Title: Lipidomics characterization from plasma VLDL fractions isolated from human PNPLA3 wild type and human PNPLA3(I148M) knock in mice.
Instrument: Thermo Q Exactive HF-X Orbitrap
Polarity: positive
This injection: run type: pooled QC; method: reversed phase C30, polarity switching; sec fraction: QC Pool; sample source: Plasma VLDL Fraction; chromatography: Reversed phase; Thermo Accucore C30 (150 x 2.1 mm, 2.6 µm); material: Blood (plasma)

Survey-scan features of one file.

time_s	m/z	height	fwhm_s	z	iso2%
703	332.3305	2.1e5	7	-	-
703	800.7216	2.0e5	15	-	-
703	523.4510	1.9e5	20	-	-
704	748.6823	2.2e5	13	-	-
704	663.6388	2.2e5	21	-	-
704	679.6347	2.3e5	16	-	-
704	300.2011	2.1e5	27	-	-
705	672.1847	7.5e5	18	1	20
705	744.6959	3.1e5	27	-	-
705	908.2912	2.3e5	13	-	-
705	722.5290	8.1e5	20	-	-
705	716.5203	5.1e5	18	-	-
705	737.5080	2.1e5	22	-	-
705	758.7141	2.0e5	5	-	-
705	256.1751	1.9e5	11	-	-
705	230.2474	1.9e5	19	-	-
706	791.5753	4.9e5	26	-	-
706	742.5376	3.4e5	19	-	-
706	754.6789	5.6e5	19	-	-
706	539.4458	4.4e5	26	-	-
706	890.2811	3.3e5	17	-	-
706	753.7615	2.2e5	7	-	-
707	721.5069	3.4e5	25	-	-
707	753.4850	2.2e5	3	-	-
707	778.0728	2.0e5	6	-	-
708	834.2549	2.1e5	12	-	-
708	384.3254	1.9e5	6	-	-
708	747.6216	5.6e5	4	-	-
709	683.6555	5.3e5	70	-	-
709	214.2691	3.0e5	5	-	-
709	1134.2711	2.2e5	9	-	-
710	774.5420	7.6e5	34	1	-
710	822.5915	2.5e5	25	-	-
710	720.5527	2.2e5	9	-	-
711	725.6872	2.1e5	19	-	-
711	743.5410	1.9e5	4	-	-
711	913.2347	5.2e5	19	-	-
711	255.0660	2.4e5	20	-	-
711	1132.2735	1.9e5	8	-	-
711	254.9071	1.9e5	5	-	-
712	894.2971	2.4e5	14	-	-
712	214.2630	4.1e5	5	-	-
712	252.9089	2.0e5	14	-	-
713	753.2379	2.9e5	19	-	-
713	776.0961	4.3e5	6	-	-
713	891.2827	3.1e5	4	-	-
713	666.4611	2.0e5	5	-	-
713	843.5817	4.5e5	17	1	-
713	892.2913	4.1e5	14	-	-
713	302.5598	3.4e5	13	-	-
714	751.5985	5.5e5	18	-	-
714	760.6868	5.1e5	13	-	-
714	267.1059	2.4e5	51	-	-
714	517.2556	3.3e5	17	-	-
714	794.5975	2.1e5	14	-	-
715	659.5119	3.8e5	7	-	-
715	765.1026	3.1e5	9	-	-
715	893.2959	2.8e5	14	-	-
715	477.4781	1.9e5	18	-	-
715	774.5860	6.2e5	16	-	-
715	749.5299	5.9e5	17	-	-
715	753.4638	2.6e5	13	-	-
715	778.6060	2.1e5	4	-	-
716	567.4928	2.5e5	3	-	-
716	753.4414	2.2e5	14	3	-
716	753.5085	5.2e5	6	1	-
716	936.2489	2.5e5	13	1	-
716	837.5640	2.5e5	16	-	-
716	532.4105	2.2e5	20	-	-
717	764.6012	3.8e5	16	-	-
717	797.6490	2.6e5	19	-	-
717	519.4733	2.2e5	7	-	-
717	914.2359	2.0e5	14	-	-
717	753.9830	2.5e5	8	-	-
717	703.5383	2.2e5	36	-	-
717	800.7224	2.2e5	6	-	-
717	395.3551	1.9e5	4	-	-
717	513.4186	1.9e5	20	-	-
718	812.6054	4.8e5	19	-	-
718	753.7385	3.5e5	4	1	-
718	906.6048	2.3e5	17	-	-
718	282.2786	2.1e5	17	-	-
719	1079.3086	8.6e5	14	-	-
719	759.6713	9.2e5	10	-	-
720	747.6236	6.2e5	8	-	-
720	748.6142	3.1e5	16	-	-
720	241.0504	2.8e5	29	-	-
720	748.6824	2.4e5	4	-	-
720	682.5391	2.4e5	13	-	-
720	739.5960	1.9e5	11	-	-
721	973.2620	2.1e5	3	-	-
721	818.6044	9.4e5	15	1	-
721	811.7030	2.1e5	38	-	-
722	1106.3246	2.3e5	10	-	-
722	214.2567	2.9e5	4	-	-
722	567.4927	2.5e5	6	-	-
722	522.5078	2.3e5	4	-	-
722	729.2287	2.3e5	12	-	-
722	768.5815	2.2e5	7	-	-
723	541.4498	3.0e5	11	-	-
723	505.5088	2.3e5	28	-	-
723	1154.3470	8.0e5	17	1	-
723	246.2423	3.0e5	25	-	-
723	332.3305	2.0e5	6	-	-
723	266.1724	1.9e5	5	-	-
724	1094.2375	3.3e5	11	-	-
724	713.5713	3.0e5	15	-	-
724	767.5765	8.1e5	13	-	-
724	1117.3233	5.5e5	19	1	-
724	1038.2694	3.4e5	13	-	-
724	798.5897	2.9e5	11	-	-
724	226.1797	2.5e5	10	-	-
724	935.2497	2.3e5	18	-	-
724	230.2474	2.1e5	11	-	-
724	1133.2734	2.1e5	26	-	-
725	1153.3482	1.1e6	17	-	-
725	1090.3204	6.6e5	14	-	-
725	726.2119	4.2e5	14	-	-
725	733.5481	2.7e5	18	-	-
725	453.3972	2.5e5	6	-	-
725	1156.3492	3.6e5	16	-	-
725	497.4237	2.7e5	5	-	-
725	751.5461	2.4e5	6	-	-
726	1140.3322	9.6e5	17	1	-
726	1113.3335	5.5e5	17	-	-
726	755.6587	3.0e5	2	-	-
726	778.7212	3.2e5	9	-	-
726	730.2251	2.3e5	4	-	-
727	1115.3239	9.9e5	12	1	-
727	1039.2668	3.8e5	12	-	-
727	1095.2349	2.9e5	12	-	-
728	728.2285	3.7e5	8	-	-
728	214.2639	1.0e6	2	-	-
728	680.9949	7.8e5	3	-	-
728	686.0910	4.3e5	6	-	-
728	681.9821	4.1e5	3	-	-
729	746.6598	8.4e5	4	-	-
729	1142.3318	4.1e5	11	-	-
729	541.4502	3.9e5	6	-	-
729	275.2768	3.8e5	7	-	-
729	477.4775	3.0e5	8	-	-
729	557.4447	2.7e5	14	-	-
729	344.2273	2.3e5	5	-	-
729	1114.3251	1.0e6	18	-	-
729	797.5866	9.3e5	22	-	-
729	653.1444	5.7e5	16	-	-
729	724.5270	5.5e5	19	-	-
729	752.2274	4.7e5	4	-	-
729	716.5517	3.7e5	10	-	-
729	445.1193	3.6e5	13	-	-
729	399.2501	2.6e5	8	-	-
730	750.5429	5.5e5	6	-	-
730	683.8910	4.3e5	8	-	-
730	549.4802	4.1e5	10	-	-
730	416.1273	3.6e5	4	-	-
730	402.0745	2.7e5	4	-	-
730	430.0884	5.2e5	16	-	-
731	777.7178	5.0e5	14	-	-
731	667.1740	5.0e5	6	-	-
731	527.4335	4.5e5	4	-	-
731	364.3411	3.0e5	4	-	-
731	686.2894	5.9e5	6	-	-
731	679.5740	5.1e5	18	-	-
732	214.2548	6.6e5	6	-	-
732	684.5450	5.7e5	18	-	-
732	281.0453	3.6e5	16	-	-
732	419.0855	3.4e5	14	-	-
732	684.5293	7.6e5	14	-	-
732	685.5271	5.5e5	19	-	-
733	684.3493	6.4e5	6	-	-
733	798.5939	4.0e5	4	-	-
733	385.0435	2.7e5	5	-	-
733	415.1267	8.5e5	19	-	-
733	685.1131	8.1e5	19	-	-
733	742.2650	7.2e5	17	-	-
733	302.5626	7.0e5	5	-	-
733	652.1452	6.9e5	15	-	-
733	355.0703	5.6e5	17	-	-
733	322.2943	2.7e5	5	-	-
733	688.5214	2.6e5	7	-	-
734	651.1446	9.8e5	17	-	-
734	746.5065	3.8e5	5	-	-
734	214.2607	1.0e6	10	-	-
735	685.3110	5.7e5	4	-	-
735	765.2436	5.6e5	14	-	-
735	212.1489	3.0e5	4	-	-
735	763.2449	9.7e5	16	-	-
735	684.0740	6.8e5	8	-	-
735	221.0808	5.4e5	16	-	-
735	221.0873	5.1e5	16	-	-
735	685.3493	4.4e5	5	-	-
735	774.5375	3.2e5	3	-	-
736	401.0747	8.5e5	16	-	-
736	685.8611	4.8e5	16	-	-
736	571.4600	4.1e5	72	-	-
736	681.9841	3.7e5	6	-	-
736	690.4583	1.1e6	6	-	-
736	691.4657	8.7e5	8	-	-
736	680.9939	8.5e5	7	-	-
736	425.2140	4.6e5	36	-	-
736	685.5444	3.9e5	16	-	-
737	758.7139	4.9e5	5	-	-
737	743.2634	3.8e5	3	-	-
737	302.5507	3.4e5	8	-	-
737	281.0540	5.9e5	16	-	-
737	692.1934	5.0e5	16	-	-
737	721.5842	4.9e5	25	-	-
737	667.1740	3.9e5	8	-	-
737	207.0346	2.7e5	4	-	-
738	683.8770	7.8e5	17	1	64
738	302.5579	8.3e5	9	-	-
738	671.1768	8.2e5	16	1	-
738	413.2654	6.0e5	41	-	-
738	341.1080	5.6e5	15	-	-
738	365.1354	7.7e5	47	1	-
738	764.2449	7.3e5	18	-	-
738	683.8630	6.6e5	16	-	-
738	684.5208	6.5e5	16	-	-
738	746.6591	6.4e5	9	-	-
738	684.8640	5.0e5	16	-	-
738	250.1773	3.9e5	5	-	-
738	385.0435	3.3e5	2	-	-
738	715.6653	3.1e5	19	-	-
739	214.2648	7.9e5	2	-	-
739	490.1457	4.7e5	17	-	-
739	705.1335	4.1e5	5	-	-
739	686.5465	2.7e5	7	-	-
739	735.6348	7.8e5	21	1	-
739	976.3546	7.4e5	12	1	67
739	445.1189	2.5e5	9	-	-
740	431.0852	3.2e5	8	-	-
740	214.2508	3.0e5	6	-	-
740	851.2700	7.6e5	13	-	-
740	549.4807	4.9e5	15	-	-
740	359.0278	4.7e5	15	-	-
740	757.6898	3.6e5	11	-	-
740	416.1277	3.6e5	7	-	-
740	207.0298	3.5e5	5	-	-
741	275.2770	3.7e5	11	-	-
741	725.6848	4.6e5	13	-	-
741	774.5893	4.2e5	18	-	-
741	336.3101	3.7e5	42	-	-
741	262.1127	2.7e5	23	-	-
741	703.5374	2.4e5	8	-	-
742	742.5737	3.5e5	11	-	-
742	746.5066	2.7e5	5	-	-
742	327.2502	2.5e5	5	-	-
743	233.0781	4.9e5	30	-	-
743	567.4907	3.1e5	3	-	-
743	565.4621	2.3e5	5	-	-
743	692.4798	2.3e5	3	-	-
743	419.3148	2.3e5	3	-	-
743	681.9815	2.3e5	3	-	-
743	703.2121	2.2e5	6	-	-
744	744.1674	2.9e5	7	-	-
744	852.2677	4.0e5	10	-	-
744	800.7236	2.4e5	26	-	-
744	695.4987	2.1e5	17	-	-
745	332.1486	3.7e5	39	-	-
745	770.5986	3.2e5	28	-	-
745	775.5944	2.4e5	11	-	-
745	726.6894	2.3e5	2	-	-
745	981.8566	1.9e5	7	-	-
745	714.6583	8.6e5	23	-	-
745	214.2608	3.2e5	3	-	-
745	1133.2711	2.8e5	11	-	-
745	443.1822	2.6e5	30	-	-
745	875.2808	2.4e5	3	-	-
746	430.3635	2.3e5	19	-	-
746	536.1646	2.1e5	34	-	-
746	690.4529	2.1e5	4	-	-
746	726.4601	1.9e5	3	-	-
746	743.5767	1.9e5	8	-	-
747	780.6338	9.5e5	28	1	-
747	758.7142	4.5e5	23	-	-
747	338.1074	4.4e5	38	-	-
747	693.6852	4.1e5	26	-	-
747	747.5202	2.2e5	9	-	-
747	764.5369	1.9e5	3	-	-
748	744.6983	4.1e5	22	-	-
748	285.1303	5.1e5	47	-	-
748	1132.2712	2.5e5	10	-	-
749	302.3048	3.7e5	39	-	-
749	1135.2698	1.9e5	10	-	-
749	745.6978	2.4e5	24	-	-
752	694.6893	2.0e5	18	-	-
755	802.7009	2.4e5	29	-	-
755	796.6156	2.3e5	14	-	-
755	820.6221	2.1e5	17	-	-
755	731.6056	1.0e6	22	1	-
755	601.4706	2.0e5	38	-	-
756	968.2417	2.2e5	20	1	86
756	860.6154	5.9e5	21	1	-
761	522.5966	3.3e5	22	-	-
762	1133.3173	7.0e5	15	-	-
762	777.7178	4.5e5	76	-	-
762	738.5861	2.2e5	19	-	-
762	800.2307	2.5e5	17	-	-
763	1134.3153	6.4e5	16	1	-
763	857.5852	4.1e5	17	-	-
763	756.5501	2.0e5	15	-	-
764	214.2587	2.4e5	4	-	-
764	748.6822	2.1e5	30	-	-
765	551.4822	2.1e5	34	-	-
765	523.4511	2.0e5	27	-	-
765	856.5819	7.4e5	21	-	-
765	1132.3167	6.3e5	15	-	-
765	531.4068	3.7e5	38	-	-
765	551.2398	2.3e5	21	1	-
765	850.5540	2.1e5	21	-	-
765	266.1722	2.0e5	23	-	-
765	744.5891	8.5e5	22	1	-
765	760.6888	5.1e5	19	1	-
765	1001.2841	3.8e5	14	1	-
765	1136.3139	3.3e5	15	-	-
765	754.5096	2.2e5	8	-	-
765	834.5070	1.9e5	20	-	-
766	663.6386	1.9e5	42	-	-
766	792.5526	8.4e5	18	-	-
766	338.3410	2.6e5	61	-	-
767	391.2835	3.6e5	43	-	-
767	778.7213	2.7e5	28	1	-
767	763.7018	1.9e5	40	-	-
768	782.6954	4.7e5	32	-	-
768	1000.2831	3.7e5	14	-	-
768	799.6931	2.8e5	11	-	-
768	801.2316	2.0e5	16	-	-
769	539.4459	5.6e5	26	-	-
769	793.5562	4.1e5	17	-	-
769	761.5240	2.4e5	7	-	-
769	980.3143	7.0e5	16	-	-
769	666.6010	2.5e5	22	-	-
769	227.0348	2.2e5	13	-	-
770	978.3157	7.8e5	16	-	-
770	760.6489	4.6e5	17	-	-
770	764.5954	3.6e5	17	-	-
770	982.3132	2.3e5	13	-	-
770	760.6656	6.0e5	23	-	-
770	761.5054	2.2e5	13	-	-
770	766.7304	2.1e5	23	-	-
771	537.3941	8.5e5	17	-	-
771	567.4753	3.3e5	17	-	-
772	532.4384	3.0e5	18	-	-
772	979.3165	7.9e5	14	-	-
772	774.7063	2.5e5	32	-	-
772	634.5398	2.4e5	13	-	-
772	214.2545	2.3e5	11	-	-
772	409.3112	1.9e5	30	-	-
773	965.3005	3.0e5	11	-	-
773	703.6522	2.8e5	13	-	-
773	739.5963	2.7e5	23	-	-
773	639.4949	2.6e5	15	-	-
773	1003.2814	2.1e5	15	-	-
774	981.3152	4.5e5	15	-	-
774	538.3971	3.5e5	14	-	-
774	964.2992	3.0e5	16	-	-
774	757.6207	2.7e5	18	-	-
774	761.6679	2.6e5	20	-	-
774	403.2317	2.5e5	62	-	-
774	537.5345	8.6e5	28	1	-
774	559.5167	4.0e5	21	1	-
776	966.3072	2.9e5	20	-	-
776	783.6355	2.6e5	19	-	-
776	748.2014	2.2e5	16	-	-
776	638.6057	2.3e5	21	-	-
776	680.5766	2.2e5	23	-	-
777	214.2520	3.0e5	2	-	-
778	227.0345	2.1e5	1	-	-
778	230.1233	2.4e5	57	-	-
778	202.0219	1.9e5	7	-	-
779	214.2607	2.7e5	7	-	-
779	1154.2766	5.8e5	20	-	-
779	214.2562	3.8e5	10	-	-
779	243.0484	2.0e5	11	-	-
779	1168.2561	2.0e5	10	-	-
780	1098.9728	4.5e5	17	-	-
780	1095.9661	1.9e5	19	-	-
780	315.1219	1.9e5	14	-	-
780	968.3136	1.9e5	15	-	-
780	986.2542	8.8e5	20	-	-
780	790.5880	2.3e5	47	-	-
780	1009.2681	2.2e5	16	-	-
781	668.6163	4.7e5	48	-	-
781	1180.3452	2.0e5	12	-	-
781	817.3621	2.0e5	21	-	-
781	1370.3604	2.0e5	10	-	-
781	1113.2901	1.9e5	8	-	-
781	1372.3610	1.9e5	10	-	-
782	1228.3668	1.1e6	16	-	-
782	302.5523	2.7e5	8	-	-
782	302.5660	2.2e5	6	-	-
782	776.5715	1.9e5	10	-	-
782	1093.9590	4.0e5	23	-	-
782	987.2542	4.5e5	21	-	-
782	1010.2710	2.3e5	20	-	-
783	665.5975	5.3e5	8	-	-
783	1084.9589	4.7e5	22	1	44
783	1155.2755	3.6e5	17	-	-
783	1153.3242	1.1e6	15	1	-
783	1178.3440	7.0e5	17	1	-
